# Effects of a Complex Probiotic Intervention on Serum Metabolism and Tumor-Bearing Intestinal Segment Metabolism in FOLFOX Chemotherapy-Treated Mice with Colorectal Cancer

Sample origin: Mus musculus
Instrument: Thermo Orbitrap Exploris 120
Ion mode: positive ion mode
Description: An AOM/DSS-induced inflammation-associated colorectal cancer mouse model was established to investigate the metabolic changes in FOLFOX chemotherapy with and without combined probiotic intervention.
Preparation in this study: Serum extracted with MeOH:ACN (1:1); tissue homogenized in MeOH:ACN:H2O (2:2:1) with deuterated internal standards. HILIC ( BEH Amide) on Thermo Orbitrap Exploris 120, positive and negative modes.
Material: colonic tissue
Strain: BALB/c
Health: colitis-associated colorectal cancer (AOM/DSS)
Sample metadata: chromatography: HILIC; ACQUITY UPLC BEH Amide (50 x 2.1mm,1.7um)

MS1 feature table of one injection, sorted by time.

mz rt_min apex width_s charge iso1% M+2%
129.066 2.11 3.7e5 22 - - -
111.092 2.11 2.6e5 33 - - -
498.320 2.12 3.3e6 3 1 26 -
261.127 2.12 8.6e5 3 - - -
268.104 2.12 4.4e5 14 - - -
168.065 2.12 3.7e5 8 - - -
164.082 2.12 3.0e5 21 - - -
362.208 2.13 9.3e5 4 - - -
306.147 2.13 4.5e5 4 - - -
224.095 2.13 3.4e5 3 - - -
194.154 2.14 1.3e6 3 - - -
163.050 2.14 1.2e6 27 - - -
107.049 2.14 6.8e5 20 - - -
88.076 2.14 3.4e5 17 - - -
379.296 2.15 1.6e6 3 - - -
191.049 2.15 1.1e6 3 - - -
291.097 2.15 7.8e5 5 - - -
340.137 2.15 6.5e5 4 - - -
346.259 2.15 5.8e5 3 - - -
113.046 2.15 3.7e5 19 - - -
191.081 2.15 3.6e5 15 - - -
456.332 2.15 3.6e5 5 - - -
83.060 2.17 2.2e6 31 - - -
200.128 2.17 2.2e6 12 - - -
230.139 2.17 2.0e6 12 - - -
470.288 2.17 1.0e6 3 - - -
165.066 2.17 9.5e5 27 - - -
316.212 2.17 7.5e5 3 - - -
345.144 2.17 6.6e5 4 - - -
86.096 2.17 5.5e5 5 - - -
181.133 2.17 4.2e5 19 - - -
97.040 2.17 4.1e5 14 - - -
302.171 2.17 3.6e5 3 - - -
471.220 2.17 3.0e5 3 - - -
275.160 2.17 2.9e5 3 - - -
74.060 2.17 2.8e5 28 - - -
237.123 2.18 1.4e6 4 1 15 -
330.228 2.18 1.3e6 3 - - -
526.387 2.18 7.9e5 3 - - -
272.186 2.18 6.2e5 5 - - -
360.228 2.18 3.4e5 3 - - -
101.107 2.18 2.9e5 20 - - -
253.118 2.19 3.2e6 3 1 13 -
512.174 2.19 2.5e6 5 1 27 -
543.350 2.19 8.8e5 3 - - -
509.160 2.19 5.7e5 3 - - -
196.144 2.19 5.6e5 10 - - -
534.156 2.19 3.5e5 3 - - -
329.182 2.19 3.0e5 9 - - -
495.293 2.19 2.9e5 3 - - -
277.155 2.20 1.7e6 5 1 15 -
144.065 2.20 6.8e5 7 - - -
150.077 2.20 6.6e5 5 - - -
318.202 2.20 4.2e5 5 - - -
202.097 2.20 3.8e5 4 - - -
357.152 2.20 3.6e5 4 - - -
206.045 2.20 3.4e5 3 - - -
120.081 2.20 3.1e5 7 - - -
126.102 2.20 3.0e5 29 - - -
185.071 2.20 2.8e5 4 - - -
190.144 2.21 8.3e5 3 - - -
512.371 2.21 4.8e5 3 - - -
354.164 2.21 4.5e5 5 - - -
370.137 2.21 3.6e5 4 - - -
144.138 2.22 8.9e5 19 - - -
556.398 2.22 8.3e5 3 - - -
510.356 2.22 3.6e5 5 - - -
180.102 2.22 3.5e5 17 - - -
113.107 2.22 3.2e5 5 - - -
179.118 2.22 2.8e5 28 - - -
88.087 2.23 2.0e6 3 - - -
498.356 2.23 1.6e6 3 - - -
185.128 2.23 1.0e6 19 - - -
141.113 2.23 8.5e5 13 - - -
122.081 2.23 8.1e5 29 - - -
315.109 2.23 6.0e5 28 - - -
344.243 2.23 5.7e5 3 - - -
176.139 2.23 4.8e5 19 - - -
149.071 2.23 3.4e5 26 - - -
100.112 2.23 2.7e5 10 - - -
102.066 2.24 2.3e6 10 - - -
346.259 2.24 1.9e6 3 1 18 -
258.170 2.24 1.2e6 5 1 13 -
328.212 2.24 7.8e5 4 1 15 -
99.055 2.24 7.1e5 25 - - -
221.096 2.24 7.0e5 5 - - -
178.071 2.24 5.1e5 30 - - -
197.128 2.24 5.0e5 23 - - -
230.175 2.24 4.2e5 3 - - -
248.103 2.24 4.0e5 3 - - -
231.113 2.24 3.2e5 3 - - -
428.301 2.24 3.1e5 3 - - -
102.091 2.26 2.7e6 12 1 6 -
192.088 2.26 2.6e5 4 - - -
129.102 2.27 1.1e6 4 - - -
84.081 2.28 1.2e6 25 - - -
140.118 2.28 6.6e5 17 - - -
154.061 2.28 4.8e5 4 - - -
114.102 2.28 3.6e5 3 - - -
396.177 2.28 3.3e5 5 - - -
123.941 2.28 2.8e5 16 - - -
388.269 2.28 2.6e5 3 - - -
318.227 2.29 1.8e6 3 - - -
126.066 2.29 1.7e6 4 - - -
122.071 2.29 8.3e5 19 - - -
118.123 2.29 6.9e5 3 - - -
135.066 2.29 4.1e5 18 - - -
107.967 2.29 3.9e5 17 - - -
170.129 2.29 3.8e5 6 - - -
316.212 2.29 3.6e5 5 - - -
292.158 2.29 3.0e5 3 - - -
117.066 2.29 2.6e5 19 - - -
251.106 2.30 3.2e6 5 1 10 4
130.097 2.30 2.6e6 3 - - -
204.087 2.30 1.5e6 7 1 8 -
328.223 2.30 1.2e6 6 1 17 -
222.097 2.30 7.1e5 7 - - -
70.065 2.30 5.0e5 18 - - -
186.076 2.30 4.2e5 7 - - -
112.087 2.30 4.1e5 3 - - -
445.183 2.30 3.7e5 3 - - -
100.076 2.30 3.0e5 29 - - -
336.203 2.30 2.9e5 3 - - -
103.061 2.30 2.8e5 14 - - -
87.092 2.30 2.7e5 10 - - -
182.027 2.31 2.2e6 3 - - -
260.053 2.31 1.9e6 6 1 8 -
196.097 2.31 1.3e6 3 - - -
574.314 2.31 1.0e6 4 - - -
572.298 2.31 7.2e5 3 1 28 -
108.048 2.31 4.5e5 4 - - -
229.097 2.31 4.2e5 4 - - -
304.087 2.31 3.1e5 7 - - -
570.283 2.32 4.0e6 3 1 32 -
104.107 2.32 2.9e6 3 - - -
332.243 2.32 2.2e6 3 1 17 -
176.082 2.32 2.0e6 4 1 9 -
159.055 2.32 2.0e6 6 1 9 -
334.179 2.32 6.6e5 3 - - -
592.266 2.32 4.8e5 3 - - -
189.179 2.32 3.6e5 33 - - -
155.118 2.32 3.0e5 28 - - -
608.238 2.32 3.0e5 4 - - -
104.992 2.32 3.0e5 14 - - -
211.039 2.32 2.9e5 3 - - -
546.283 2.33 3.6e6 3 1 28 -
253.118 2.33 2.1e6 3 1 12 -
162.112 2.33 1.3e6 3 - - -
608.393 2.33 1.1e6 3 1 30 -
399.260 2.33 8.2e5 4 - - -
606.377 2.33 6.0e5 4 - - -
568.265 2.33 3.7e5 3 - - -
320.065 2.33 2.9e5 7 - - -
385.274 2.33 2.8e5 3 - - -
584.237 2.33 2.7e5 3 - - -
229.155 2.34 3.1e6 11 1 13 -
582.376 2.34 9.1e5 3 - - -
203.085 2.34 8.1e5 3 - - -
662.330 2.34 6.9e5 3 - - -
594.376 2.34 6.7e5 3 1 34 -
311.119 2.34 5.9e5 3 - - -
604.361 2.34 5.0e5 3 - - -
185.092 2.34 4.9e5 4 - - -
216.077 2.34 4.6e5 4 - - -
562.254 2.34 4.2e5 3 - - -
482.289 2.34 4.1e5 3 - - -
289.137 2.34 3.2e5 3 - - -
263.175 2.34 3.0e5 11 - - -
373.281 2.34 2.9e5 5 - - -
327.093 2.34 2.8e5 3 - - -
364.129 2.34 2.7e5 3 - - -
580.361 2.36 3.9e6 3 1 35 -
621.303 2.36 3.2e6 3 1 33 -
638.330 2.36 3.1e6 3 1 30 29
146.117 2.36 2.3e6 4 - - -
361.274 2.36 1.9e6 3 1 27 -
217.166 2.36 1.5e6 4 - - -
238.093 2.36 1.4e6 4 - - -
643.286 2.36 1.4e6 3 1 33 -
326.146 2.36 1.4e6 3 1 15 -
603.293 2.36 1.3e6 3 1 33 -
623.319 2.36 1.2e6 3 - - -
578.346 2.36 1.0e6 3 1 39 -
659.259 2.36 8.2e5 3 - - -
602.345 2.36 7.9e5 3 1 39 -
401.287 2.36 6.2e5 5 - - -
276.049 2.36 6.0e5 3 - - -
364.186 2.36 6.0e5 5 - - -
645.303 2.36 5.7e5 3 - - -
260.076 2.36 5.5e5 3 - - -
363.290 2.36 5.0e5 3 - - -
387.297 2.36 4.9e5 3 - - -
402.285 2.36 4.6e5 3 - - -
308.196 2.36 3.6e5 3 - - -
176.128 2.36 3.3e5 8 - - -
346.180 2.36 3.3e5 3 - - -
618.316 2.36 3.0e5 3 - - -
605.309 2.36 2.8e5 3 - - -
224.113 2.37 1.6e6 5 - - -
522.283 2.37 1.6e6 3 1 26 -
554.346 2.37 1.2e6 3 - - -
171.149 2.37 1.1e6 36 - - -
268.152 2.37 1.0e6 4 - - -
187.096 2.37 9.5e5 3 - - -
330.228 2.37 8.4e5 3 - - -
199.144 2.37 6.1e5 13 - - -
206.102 2.37 5.9e5 5 - - -
85.028 2.37 5.6e5 5 - - -
339.289 2.37 5.1e5 4 - - -
212.139 2.37 4.9e5 8 - - -
576.330 2.37 4.4e5 3 - - -
284.126 2.37 4.4e5 4 - - -
85.030 2.37 4.0e5 4 - - -
262.069 2.37 3.2e5 4 - - -
514.314 2.37 3.1e5 3 - - -
600.326 2.37 2.9e5 3 - - -
552.330 2.38 3.0e6 3 1 27 -
227.139 2.38 1.4e6 5 1 12 -
161.071 2.38 1.1e6 23 - - -
160.097 2.38 1.0e6 4 - - -
540.330 2.38 9.0e5 3 1 27 -
151.087 2.38 4.0e5 11 - - -
495.297 2.38 3.7e5 3 - - -
292.129 2.38 3.6e5 3 - - -
575.318 2.38 3.6e5 7 - - -
266.139 2.39 1.9e6 3 - - -
302.150 2.39 9.1e5 3 - - -
261.144 2.39 6.0e5 3 - - -
496.267 2.39 5.3e5 3 - - -
597.303 2.39 4.3e5 3 - - -
247.111 2.39 3.3e5 4 - - -
288.191 2.39 2.6e5 3 - - -
205.061 2.40 4.0e6 13 1 10 -
564.270 2.40 3.7e6 3 1 27 10
373.244 2.40 1.5e6 3 - - -
184.073 2.40 1.4e6 7 - - -
298.097 2.40 1.1e6 27 - - -
508.304 2.40 1.0e6 3 - - -
166.072 2.40 9.5e5 5 - - -
128.082 2.40 8.2e5 19 - - -
589.305 2.40 7.2e5 4 1 39 29
586.253 2.40 6.1e5 3 - - -
264.108 2.40 6.1e5 37 - - -
259.069 2.40 5.9e5 7 - - -
356.183 2.40 5.4e5 5 - - -
220.108 2.40 5.2e5 13 - - -
312.005 2.40 4.8e5 4 - - -
315.166 2.40 4.1e5 5 - - -
227.102 2.40 3.8e5 12 - - -
319.042 2.40 3.6e5 13 - - -
187.108 2.40 3.5e5 3 - - -
275.075 2.40 3.4e5 3 - - -
170.129 2.40 3.0e5 9 - - -
342.202 2.40 2.8e5 3 - - -
412.209 2.40 2.8e5 3 - - -
296.031 2.40 2.8e5 7 - - -
156.102 2.40 2.7e5 15 - - -
161.103 2.40 2.6e5 14 - - -
156.113 2.40 2.6e5 5 - - -
114.066 2.41 1.7e6 34 - - -
130.097 2.41 1.1e6 8 - - -
302.218 2.41 8.4e5 5 - - -
274.165 2.41 7.6e5 3 - - -
116.070 2.41 4.6e5 35 - - -
259.101 2.41 4.6e5 3 - - -
207.076 2.41 3.9e5 10 - - -
512.299 2.42 1.7e6 3 1 25 -
223.094 2.42 9.9e5 6 - - -
220.100 2.42 9.6e5 4 - - -
403.219 2.42 7.6e5 3 - - -
144.113 2.42 7.3e5 11 - - -
320.160 2.42 3.0e5 3 - - -
94.065 2.42 2.9e5 5 - - -
441.175 2.42 2.8e5 3 - - -
120.080 2.43 9.5e5 2 - - -
199.001 2.43 8.4e5 19 - - -
118.123 2.43 7.6e5 4 - - -
217.097 2.43 6.9e5 3 - - -
130.050 2.43 5.0e5 4 - - -
90.055 2.43 3.9e5 35 - - -
256.140 2.43 3.6e5 6 - - -
520.265 2.43 3.5e5 3 - - -
498.283 2.44 3.8e6 3 1 25 -
170.081 2.44 3.8e6 4 1 8 -
205.104 2.44 2.9e6 3 - - -
623.317 2.44 2.6e6 3 1 31 -
639.290 2.44 1.4e6 3 - - -
618.362 2.44 1.2e6 3 - - -
545.272 2.44 9.5e5 3 - - -
432.395 2.44 8.6e5 3 1 38 -
145.072 2.44 8.3e5 3 - - -
133.072 2.44 7.6e5 3 - - -
341.305 2.44 5.3e5 5 1 27 -
228.083 2.44 3.4e5 3 - - -
219.080 2.44 3.2e5 3 - - -
766.414 2.46 3.8e6 3 - - -
302.196 2.46 3.7e6 3 1 15 -
595.349 2.46 1.4e6 3 1 39 -
256.097 2.46 1.3e6 3 1 16 -
581.308 2.46 1.3e6 3 - - -
90.091 2.46 1.1e6 5 - - -
72.081 2.46 9.8e5 11 - - -
599.319 2.46 9.2e5 3 - - -
494.311 2.46 8.2e5 3 - - -
621.302 2.46 5.6e5 3 - - -
314.181 2.46 5.4e5 3 - - -
434.411 2.46 4.1e5 3 - - -
244.154 2.47 3.2e6 4 1 13 -
103.054 2.47 2.2e6 3 - - -
149.060 2.47 1.4e6 3 - - -
593.333 2.47 1.3e6 5 1 37 -
302.064 2.47 1.1e6 7 - - -
369.112 2.47 1.1e6 3 - - -
248.077 2.47 1.0e6 3 1 18 -
146.165 2.47 9.5e5 9 - - -
131.049 2.47 8.2e5 3 - - -
283.129 2.47 7.6e5 4 - - -
286.089 2.47 7.1e5 8 - - -
146.129 2.47 6.0e5 3 - - -
264.054 2.47 5.2e5 4 - - -
210.050 2.47 5.0e5 3 - - -
649.323 2.47 4.7e5 5 1 40 -
190.086 2.47 4.6e5 3 - - -
429.187 2.47 4.1e5 3 - - -
134.032 2.47 4.1e5 17 - - -
289.103 2.47 3.8e5 3 - - -
282.027 2.47 3.6e5 3 - - -
226.024 2.47 3.5e5 3 - - -
118.065 2.47 3.3e5 5 - - -
332.181 2.47 3.3e5 5 - - -
150.006 2.47 3.2e5 7 - - -
373.281 2.47 3.2e5 3 - - -
175.002 2.47 3.0e5 11 - - -
158.165 2.48 3.9e6 31 1 9 -
188.176 2.48 3.6e6 31 - - -
99.092 2.48 2.9e6 11 1 7 -
371.124 2.48 1.5e6 3 1 17 -
410.410 2.48 1.4e6 3 1 25 -
159.113 2.48 8.1e5 9 - - -
85.076 2.48 7.4e5 11 - - -
204.159 2.48 5.9e5 3 - - -
762.597 2.48 5.8e5 7 - - -
342.152 2.48 5.6e5 3 - - -
186.112 2.48 4.9e5 7 - - -
128.095 2.48 4.4e5 8 - - -
395.142 2.48 4.2e5 4 - - -
200.997 2.48 3.6e5 18 - - -
394.161 2.48 3.5e5 5 - - -
130.123 2.48 3.4e5 11 - - -
417.217 2.48 2.8e5 3 - - -
156.149 2.48 2.8e5 17 - - -
573.303 2.49 3.6e6 3 1 29 -
589.172 2.49 2.2e6 4 1 26 -
738.382 2.49 1.9e6 3 1 38 -
585.340 2.49 1.6e6 3 - - -
605.146 2.49 1.5e6 3 1 27 -
595.286 2.49 1.4e6 3 1 29 -
192.102 2.49 1.4e6 3 - - -
410.189 2.49 1.2e6 3 - - -
408.395 2.49 9.7e5 3 - - -
274.212 2.49 9.0e5 5 - - -
153.054 2.49 8.0e5 4 - - -
153.041 2.49 7.4e5 3 - - -
611.259 2.49 7.1e5 3 - - -
258.054 2.49 6.2e5 11 - - -
206.045 2.49 4.4e5 9 - - -
114.091 2.49 4.3e5 11 - - -
225.123 2.49 3.6e5 9 - - -
789.619 2.49 3.1e5 7 - - -
382.067 2.49 2.7e5 3 - - -
171.113 2.49 2.7e5 13 - - -
337.139 2.50 1.3e6 4 1 21 -
314.207 2.50 1.2e6 4 - - -
215.139 2.50 8.5e5 5 - - -
112.062 2.50 4.2e5 10 - - -
734.569 2.51 3.6e6 7 1 47 12
294.145 2.51 3.3e6 3 1 16 -
233.152 2.51 2.9e6 4 - - -
384.395 2.51 1.6e6 3 1 30 -
559.324 2.51 1.5e6 3 - - -
731.606 2.51 1.2e6 7 1 39 -
133.099 2.51 1.1e6 4 - - -
175.119 2.51 1.1e6 7 - - -
345.187 2.51 1.1e6 3 - - -
332.101 2.51 8.7e5 3 - - -
228.027 2.51 8.6e5 8 - - -
244.000 2.51 7.6e5 6 - - -
335.128 2.51 7.0e5 3 - - -
304.044 2.51 6.7e5 6 - - -
316.127 2.51 5.7e5 3 - - -
252.102 2.51 5.3e5 5 - - -
248.043 2.51 5.0e5 5 - - -
299.031 2.51 4.6e5 9 - - -
271.097 2.51 4.3e5 4 - - -
230.070 2.51 4.0e5 5 - - -
450.244 2.51 3.9e5 3 - - -
358.036 2.51 3.8e5 3 - - -
192.123 2.51 3.5e5 5 - - -
134.114 2.51 3.2e5 3 - - -
111.016 2.51 3.2e5 9 - - -
